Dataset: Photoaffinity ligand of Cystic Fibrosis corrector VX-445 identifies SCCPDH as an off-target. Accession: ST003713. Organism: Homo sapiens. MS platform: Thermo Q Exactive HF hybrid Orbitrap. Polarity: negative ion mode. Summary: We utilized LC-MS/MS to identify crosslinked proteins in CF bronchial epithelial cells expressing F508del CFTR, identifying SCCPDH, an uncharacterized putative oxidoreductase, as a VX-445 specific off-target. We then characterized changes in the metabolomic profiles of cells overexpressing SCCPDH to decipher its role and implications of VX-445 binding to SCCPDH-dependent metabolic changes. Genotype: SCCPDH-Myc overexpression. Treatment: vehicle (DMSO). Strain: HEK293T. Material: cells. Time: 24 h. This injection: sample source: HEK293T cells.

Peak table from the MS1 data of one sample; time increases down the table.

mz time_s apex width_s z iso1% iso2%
146.965 953 5.7e4 3 - - -
107.025 953 5.4e4 5 - - -
132.867 954 1.4e5 2 - - -
146.965 954 6.2e4 1 - - -
90.010 955 5.6e4 4 - - -
91.030 955 3.5e4 32 1 8 -
146.965 955 5.9e4 3 - - -
107.025 956 5.8e4 2 - - -
132.867 956 1.5e5 2 - - -
90.010 956 6.0e4 6 1 7 -
104.025 957 4.4e4 8 - - -
112.985 958 2.2e5 11 - - -
89.024 958 1.6e5 2 - - -
132.867 958 1.4e5 1 - - -
106.041 958 8.4e4 3 - - -
107.025 958 5.5e4 2 - - -
122.035 958 2.1e4 66 - - -
134.046 958 7.8e4 7 - - -
174.956 959 2.2e5 6 - - -
132.867 959 1.5e5 9 - - -
180.973 959 4.3e4 8 - - -
146.965 959 5.7e4 1 - - -
78.959 959 1.1e5 18 - - -
89.024 960 1.5e5 5 - - -
146.965 960 5.9e4 6 - - -
134.046 960 6.7e4 1 - - -
90.010 961 5.4e4 3 - - -
109.040 962 4.7e4 22 - - -
106.040 962 7.5e4 3 - - -
90.010 963 5.1e4 1 - - -
104.025 963 4.5e4 10 - - -
89.024 963 1.7e5 6 - - -
84.009 963 2.5e4 12 - - -
134.047 964 6.5e4 4 - - -
180.973 964 5.0e4 12 - - -
146.938 965 4.8e4 22 - - -
190.928 966 6.9e4 7 - - -
146.965 967 5.6e4 2 - - -
174.955 967 2.2e5 3 - - -
112.985 968 2.3e5 5 - - -
132.867 968 1.5e5 5 - - -
90.010 968 6.1e4 8 1 5 -
89.024 969 1.6e5 4 - - -
134.046 969 7.5e4 6 - - -
106.041 969 8.6e4 2 - - -
107.025 969 5.7e4 9 1 7 -
116.928 970 3.1e4 18 - - -
146.965 971 6.4e4 5 - - -
112.985 973 2.2e5 5 - - -
91.030 973 3.2e4 17 - - -
78.959 973 9.6e4 3 - - -
90.010 973 5.9e4 10 1 5 -
104.025 973 4.6e4 3 - - -
89.024 973 1.7e5 3 - - -
132.867 974 1.5e5 3 - - -
134.046 974 6.7e4 3 - - -
107.025 974 5.4e4 3 - - -
92.996 974 2.1e4 51 - - -
134.046 974 6.7e4 1 - - -
106.041 975 8.2e4 2 - - -
89.024 975 1.6e5 2 - - -
190.928 976 6.7e4 7 - - -
106.041 977 9.3e4 3 - - -
134.046 977 6.7e4 4 - - -
83.025 977 3.2e4 84 - - -
107.025 977 5.7e4 3 - - -
95.025 978 3.6e4 21 - - -
174.956 978 2.2e5 2 - - -
146.965 978 6.2e4 4 - - -
132.867 979 1.4e5 6 - - -
190.928 979 6.7e4 3 - - -
106.041 979 7.1e4 2 - - -
134.046 980 6.7e4 3 - - -
95.025 981 3.5e4 4 - - -
191.019 981 1.2e5 5 - - -
174.956 982 2.2e5 7 - - -
109.040 982 4.3e4 11 1 7 -
106.041 982 7.0e4 4 - - -
107.025 982 5.6e4 3 - - -
112.985 983 2.2e5 9 - - -
146.965 983 6.3e4 5 - - -
146.938 983 4.5e4 4 - - -
95.025 984 3.3e4 2 - - -
112.985 984 2.2e5 2 - - -
104.025 984 4.5e4 13 - - -
84.009 984 2.4e4 16 - - -
190.928 985 6.9e4 5 - - -
78.959 985 9.9e4 13 - - -
107.025 985 5.5e4 2 - - -
112.985 986 2.2e5 4 - - -
132.867 986 1.5e5 3 - - -
104.025 986 4.3e4 6 - - -
116.928 986 3.0e4 31 - - -
90.010 987 5.6e4 8 1 5 -
89.024 987 1.6e5 13 - - -
191.019 988 1.2e5 7 - - -
107.025 988 5.6e4 10 - - -
174.956 988 2.1e5 2 - - -
146.965 988 6.2e4 2 - - -
95.025 988 3.5e4 5 - - -
